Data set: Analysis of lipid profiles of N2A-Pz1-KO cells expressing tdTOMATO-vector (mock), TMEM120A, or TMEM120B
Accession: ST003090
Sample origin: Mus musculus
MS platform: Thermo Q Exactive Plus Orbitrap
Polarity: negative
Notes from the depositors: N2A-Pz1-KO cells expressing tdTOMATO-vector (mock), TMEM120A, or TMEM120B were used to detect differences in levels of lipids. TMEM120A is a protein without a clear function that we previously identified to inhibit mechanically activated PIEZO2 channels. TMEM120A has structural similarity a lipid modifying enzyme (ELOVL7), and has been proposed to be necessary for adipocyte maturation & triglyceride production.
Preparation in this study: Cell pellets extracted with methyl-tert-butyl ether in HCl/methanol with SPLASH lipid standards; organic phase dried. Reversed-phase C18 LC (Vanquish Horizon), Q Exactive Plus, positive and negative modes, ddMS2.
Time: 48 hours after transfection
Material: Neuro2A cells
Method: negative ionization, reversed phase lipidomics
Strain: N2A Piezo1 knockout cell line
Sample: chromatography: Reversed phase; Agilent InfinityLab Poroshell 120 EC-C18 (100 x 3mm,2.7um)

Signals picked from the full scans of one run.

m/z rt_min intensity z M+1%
208.9909 9.02 7.8e4 - -
312.2261 9.02 5.9e4 - -
482.2887 9.03 1.1e5 - -
585.3042 9.03 9.8e4 - -
969.5991 9.03 5.8e4 - -
346.1447 9.05 1.3e5 - -
404.3381 9.05 9.8e4 - -
418.2138 9.05 8.0e4 - -
973.5335 9.05 6.2e4 - -
217.0347 9.06 4.3e5 - -
951.5525 9.06 1.4e5 1 74
975.5510 9.06 9.3e4 1 69
993.5981 9.06 8.4e4 1 42
304.1984 9.06 7.1e4 - -
491.8689 9.06 6.7e4 - -
411.2422 9.06 6.1e4 - -
254.9936 9.06 5.9e4 - -
572.2997 9.08 4.2e5 1 33
311.2227 9.08 2.5e5 - -
546.4005 9.08 2.0e5 1 30
927.5507 9.08 9.6e4 - -
279.2329 9.08 8.7e4 - -
770.2896 9.08 8.6e4 - -
685.3544 9.08 7.0e4 - -
1010.5765 9.08 6.3e4 - -
482.7561 9.08 6.0e4 - -
534.2366 9.08 5.8e4 - -
253.9972 9.08 5.8e4 - -
417.2104 9.09 2.6e5 - -
660.3490 9.09 2.2e5 1 33
504.4265 9.09 1.5e5 - -
470.2541 9.09 1.3e5 2 36
255.1966 9.09 1.2e5 - -
305.1948 9.09 1.0e5 - -
281.1733 9.09 9.3e4 - -
200.1737 9.10 2.0e5 - -
283.2278 9.10 1.9e5 - -
688.2856 9.10 1.8e5 - -
564.3304 9.10 7.0e4 - -
732.2728 9.10 6.9e4 - -
588.3305 9.10 6.7e4 - -
303.1790 9.10 6.4e4 - -
552.2938 9.10 6.2e4 - -
500.2494 9.10 5.8e4 - -
746.2879 9.12 2.8e5 - -
684.3507 9.12 1.5e5 - -
741.3835 9.12 8.4e4 1 36
1043.6129 9.12 7.1e4 1 67
438.2625 9.15 1.0e5 - -
766.3549 9.15 7.4e4 - -
742.3530 9.15 6.5e4 - -
583.3249 9.16 4.3e5 - -
459.2516 9.16 1.9e5 - -
705.3245 9.16 8.7e4 - -
343.2659 9.16 7.3e4 - -
460.4004 9.17 1.6e5 - -
442.2955 9.17 1.5e5 - -
226.0576 9.17 1.3e5 - -
538.3506 9.17 1.3e5 - -
517.2546 9.17 9.2e4 - -
524.2975 9.17 6.5e4 - -
512.2776 9.17 6.4e4 - -
405.2471 9.17 6.1e4 - -
500.2581 9.19 1.9e5 - -
281.2121 9.19 1.1e5 - -
544.3041 9.19 5.7e4 - -
548.2989 9.20 3.7e5 - -
352.2242 9.20 3.1e5 - -
1019.6132 9.20 2.1e5 - -
250.1529 9.20 1.5e5 - -
514.2936 9.20 1.1e5 - -
484.3644 9.20 1.0e5 - -
689.2889 9.20 9.7e4 - -
528.3089 9.20 9.0e4 - -
303.2328 9.20 7.9e4 - -
1025.5663 9.22 2.7e5 1 57
659.4040 9.22 1.3e5 - -
585.2554 9.22 1.2e5 - -
1047.5476 9.22 1.2e5 - -
747.2913 9.22 8.8e4 - -
499.9203 9.22 6.5e4 - -
461.4039 9.22 6.4e4 - -
261.0243 9.22 6.3e4 - -
658.2671 9.22 6.1e4 - -
544.2849 9.22 6.0e4 - -
740.2708 9.22 5.8e4 - -
977.5676 9.23 4.7e5 1 60
1023.5481 9.23 2.8e5 1 42
999.5488 9.23 1.9e5 1 68
611.3201 9.23 1.6e5 1 46
584.3282 9.23 1.2e5 - -
828.2920 9.23 1.0e5 1 64
1077.6178 9.23 9.5e4 - -
1105.5524 9.23 7.6e4 1 102
1081.5527 9.23 7.6e4 1 57
213.1496 9.23 7.1e4 - -
650.2684 9.23 6.0e4 - -
460.2547 9.23 6.0e4 - -
209.9902 9.23 5.9e4 - -
664.2839 9.24 5.4e5 1 38
